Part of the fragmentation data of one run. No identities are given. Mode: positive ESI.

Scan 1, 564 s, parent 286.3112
m/z: 282.708 165.120 193.201 85.105 136.935 167.023 246.927 284.710 128.089 222.105
RelativeIntensity: 1000 903 903 742 742 613 613 581 548 419

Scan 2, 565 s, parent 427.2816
m/z: 427.279 374.253 248.142 337.207 344.216 325.204 166.089 190.957 182.086 190.045 374.762 206.121 228.959 249.137 126.030 76.041 167.095 130.077 299.680 306.161 84.093 167.119 297.116 90.057 180.952 410.369 425.317 302.185
RelativeIntensity: 1000 317 309 146 107 97 83 81 79 79 77 75 71 71 69 67 67 65 65 63 57 55 55 53 53 53 53 51

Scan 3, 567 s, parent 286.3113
m/z: 286.308 220.940 284.341 83.079 230.089 81.075 175.150 268.288 246.132 198.920
RelativeIntensity: 1000 159 154 134 134 129 119 119 109 70

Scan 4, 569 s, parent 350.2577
m/z: 350.258 112.031 231.142 331.214 223.049 313.275 121.035 239.236 331.284 131.003 167.028 313.204 149.013 240.241 97.102 332.217 95.089 314.279 240.149 333.223 296.193 151.151 295.187 81.073 85.102 314.217 332.287 276.270
RelativeIntensity: 1000 359 204 203 202 184 129 106 94 79 77 61 58 48 44 44 38 36 34 33 27 26 23 21 21 21 20 17

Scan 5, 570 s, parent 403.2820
m/z: 403.280 401.281 298.261 331.280 130.050 366.185 126.030 223.049 300.267 337.855 339.248 116.018 298.223 341.825 246.095 144.016 241.270 350.257 86.098 259.132 400.883 401.216 112.041 401.159 150.135
RelativeIntensity: 1000 123 64 31 24 21 20 19 19 17 17 15 15 15 14 13 13 13 12 12 11 11 11 9 8

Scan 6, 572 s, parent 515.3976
m/z: 350.259 350.760 231.143 112.029 142.028 515.400 223.049 331.215 351.262 313.207 131.001 121.035 387.239 149.014 295.191 405.254 350.166 352.259 371.280 388.245 95.089 349.229 351.767 332.215 232.145 462.264 314.212 313.278
RelativeIntensity: 1000 444 264 196 190 139 136 90 67 64 57 45 44 26 25 24 21 20 19 19 18 17 17 16 15 14 14 14

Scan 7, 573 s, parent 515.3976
m/z: 350.259 350.759 142.027 231.144 223.051 112.029 515.398 331.214 351.262 387.245 121.034 313.210 149.013 332.222 405.256 351.763 370.769 131.004 512.400 126.024 350.213 388.249 184.073 240.150 161.131 239.232 352.254 232.148
RelativeIntensity: 1000 464 363 327 197 162 160 132 77 73 62 57 48 45 42 41 37 37 35 26 25 24 22 20 19 17 17 16

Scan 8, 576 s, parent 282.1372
m/z: 252.126 282.134 243.121 222.115 241.125 253.131 264.119 208.099 231.122 203.109 226.803 95.089 229.123 149.134 193.077 259.132 266.265 237.212 214.098 220.222 223.125 237.997 215.109 233.106 236.208 187.079 199.081 273.133
RelativeIntensity: 1000 438 387 384 316 282 271 226 158 153 136 130 119 110 110 96 96 93 90 90 90 90 85 79 79 76 76 73

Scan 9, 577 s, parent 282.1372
m/z: 282.137 252.126 241.121 222.120 264.130 228.096 263.249 199.078 231.126 237.221 163.151 194.083 153.132 241.086 193.083 263.151 253.128 254.132 265.125 195.216 207.085 206.083 265.261 208.095 259.139 270.112 243.123 264.078
RelativeIntensity: 1000 687 331 284 256 204 141 124 121 115 112 109 101 101 98 95 92 92 83 80 80 78 75 72 72 69 66 66

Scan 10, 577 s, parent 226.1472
m/z: 212.135 167.022 131.002 149.013 203.129 85.106 212.063 203.183 179.190 86.976 184.025 194.120 171.012 180.982 211.100 83.088 169.028 112.992 99.970 173.027 172.020 185.025
RelativeIntensity: 1000 406 317 317 257 124 114 104 99 72 67 64 62 62 62 59 59 52 49 47 45 37

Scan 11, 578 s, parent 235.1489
m/z: 187.999 164.988 212.135 131.008 187.000 175.985 215.146 190.005 83.090 149.014 157.992 107.089 113.962 174.980 85.099 159.991 189.008 191.002 81.072 137.134 191.997 192.774 81.059 163.990 86.102 190.034 141.977 129.962
RelativeIntensity: 1000 358 278 226 208 203 198 156 151 151 146 137 137 132 123 123 123 123 118 113 104 99 85 85 80 80 76 71

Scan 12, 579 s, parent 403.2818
m/z: 403.281 401.282 166.085 298.256 120.082 350.762 358.255 384.247 240.270 351.255 79.056 167.083 236.126 358.300 81.067 168.089 131.007 193.019 237.210 83.088 149.063 216.980 76.042 299.284 380.256 299.261 334.342 145.059
RelativeIntensity: 1000 535 162 105 80 38 37 33 29 25 24 24 24 24 24 23 22 21 21 21 21 20 19 19 19 18 18 18

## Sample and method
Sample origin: Mus musculus
MS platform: maXis
Preparation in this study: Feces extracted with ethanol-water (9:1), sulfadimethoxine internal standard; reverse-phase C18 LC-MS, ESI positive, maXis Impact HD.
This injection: time: 11 months; antibiotics: none; health: SI, NASH, obese, CD8KO; strain: C57Bl/6; genotype: Cd8a knockout; material: feces; extract: ethanol-water (9:1); treatment: high-fat diet; method: reverse phase C18, ESI positive, maXis Impact HD
Title: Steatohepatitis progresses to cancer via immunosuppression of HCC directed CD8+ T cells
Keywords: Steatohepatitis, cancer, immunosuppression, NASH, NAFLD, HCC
